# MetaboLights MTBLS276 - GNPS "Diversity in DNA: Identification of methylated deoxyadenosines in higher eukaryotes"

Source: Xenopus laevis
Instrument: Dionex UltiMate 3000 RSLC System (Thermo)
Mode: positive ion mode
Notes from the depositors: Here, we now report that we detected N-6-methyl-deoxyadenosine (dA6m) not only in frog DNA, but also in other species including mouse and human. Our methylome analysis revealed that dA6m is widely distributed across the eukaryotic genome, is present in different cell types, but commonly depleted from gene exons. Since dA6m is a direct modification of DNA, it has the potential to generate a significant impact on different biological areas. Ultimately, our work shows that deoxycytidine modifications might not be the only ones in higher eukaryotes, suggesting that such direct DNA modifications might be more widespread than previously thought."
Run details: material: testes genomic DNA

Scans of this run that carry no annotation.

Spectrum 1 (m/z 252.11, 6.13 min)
59.049(100.0)
104.070(29.4)
210.026(20.2)
182.031(16.3)
206.034(15.4)
148.078(13.9)
117.091(12.9)
204.103(11.9)
146.081(10.9)
211.977(10.3)
193.085(7.1)
57.034(6.9)
136.062(6.2)
60.053(6.1)
178.039(5.3)
233.130(4.9)
164.021(4.8)
210.970(4.4)

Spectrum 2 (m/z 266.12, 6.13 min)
206.033(100.0)
164.049(70.7)
219.092(40.4)
200.076(33.6)
115.075(30.4)
178.038(26.1)
201.080(22.3)
144.063(21.7)
207.037(19.4)
207.019(17.8)
182.060(17.2)
219.984(16.9)
224.043(16.3)
104.071(14.6)
100.076(12.6)
59.049(12.6)
89.060(11.7)
249.104(11.6)

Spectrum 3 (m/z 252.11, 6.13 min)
59.049(100.0)
104.071(28.2)
210.026(21.3)
206.033(14.8)
204.103(12.0)
117.091(12.0)
148.077(11.2)
182.031(11.0)
146.081(10.7)
211.977(8.9)
57.034(8.8)
136.061(6.6)
233.131(6.0)
193.085(5.3)
195.100(5.2)
178.039(4.8)
60.053(4.8)
188.023(4.4)

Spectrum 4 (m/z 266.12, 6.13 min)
206.033(100.0)
164.049(83.8)
219.092(49.9)
200.077(40.0)
178.039(28.3)
115.075(27.9)
182.060(22.0)
207.019(21.1)
220.075(20.7)
201.079(18.8)
207.037(17.3)
144.063(16.9)
219.983(16.4)
181.076(14.8)
104.070(14.1)
100.076(13.9)
59.049(13.6)
224.044(12.5)

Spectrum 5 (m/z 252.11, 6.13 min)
59.049(100.0)
104.071(43.5)
210.026(27.6)
182.032(17.4)
206.033(17.2)
117.091(16.2)
148.077(15.6)
211.977(14.8)
146.081(13.8)
204.103(13.4)
193.085(9.7)
57.034(9.1)
136.062(7.3)
233.131(7.3)
178.039(7.3)
210.969(6.9)
164.021(6.5)
60.053(6.0)

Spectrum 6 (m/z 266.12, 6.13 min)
206.033(100.0)
164.049(60.8)
219.092(37.5)
200.077(28.3)
115.075(24.7)
178.038(24.6)
219.983(21.5)
201.079(18.0)
144.063(18.0)
182.060(15.1)
104.071(14.7)
220.076(14.7)
207.037(14.0)
59.049(13.6)
100.075(12.8)
207.019(12.6)
224.044(11.2)
202.075(10.4)

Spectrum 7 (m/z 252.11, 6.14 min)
59.049(100.0)
104.071(45.2)
210.026(38.1)
182.031(22.2)
148.077(19.3)
206.033(19.3)
211.976(16.5)
146.081(16.4)
117.091(15.6)
204.104(14.3)
193.084(11.3)
57.034(9.5)
178.039(9.1)
136.061(9.0)
211.030(7.3)
164.021(7.0)
233.131(6.7)
195.100(6.6)

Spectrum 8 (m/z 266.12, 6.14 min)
206.033(100.0)
164.050(66.7)
219.092(41.2)
200.077(40.3)
178.039(31.1)
144.063(22.8)
201.079(22.2)
207.018(21.8)
115.075(20.8)
207.037(17.9)
219.983(16.6)
182.060(15.9)
220.075(14.5)
104.071(13.9)
181.076(13.0)
224.045(12.4)
249.104(11.5)
100.076(11.2)

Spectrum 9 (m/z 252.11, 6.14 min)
59.049(100.0)
104.071(48.0)
210.026(43.3)
182.031(27.2)
206.034(26.1)
146.081(20.4)
211.977(19.4)
204.104(18.0)
148.078(17.7)
117.091(14.1)
178.039(10.7)
193.084(10.3)
164.021(10.0)
136.062(8.8)
162.948(8.4)
233.130(8.3)
57.034(8.1)
128.071(6.0)

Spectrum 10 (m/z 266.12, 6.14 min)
206.033(100.0)
164.050(69.7)
219.091(44.1)
200.077(37.5)
178.039(27.9)
219.982(22.3)
115.076(21.8)
144.063(19.8)
182.060(19.8)
207.035(19.5)
104.071(19.0)
207.019(18.0)
201.079(17.4)
100.075(15.9)
220.077(14.8)
209.078(12.8)
181.076(11.6)
249.106(11.5)

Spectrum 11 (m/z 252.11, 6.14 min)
59.049(100.0)
104.071(60.6)
210.026(51.5)
206.033(30.7)
182.031(27.4)
211.976(26.0)
148.077(25.3)
204.104(18.7)
146.081(17.5)
117.091(13.2)
136.062(12.2)
193.084(12.1)
210.968(12.0)
178.039(11.3)
128.071(10.7)
200.042(10.1)
211.029(8.5)
228.037(8.2)

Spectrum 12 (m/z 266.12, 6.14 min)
206.033(100.0)
164.050(61.2)
219.092(37.2)
200.077(33.7)
178.038(31.3)
207.019(21.7)
201.080(18.2)
219.984(18.0)
182.060(16.6)
144.063(16.6)
104.071(15.5)
100.076(15.1)
207.037(14.7)
115.075(13.2)
224.044(13.1)
181.077(11.8)
209.079(11.2)
220.076(11.2)
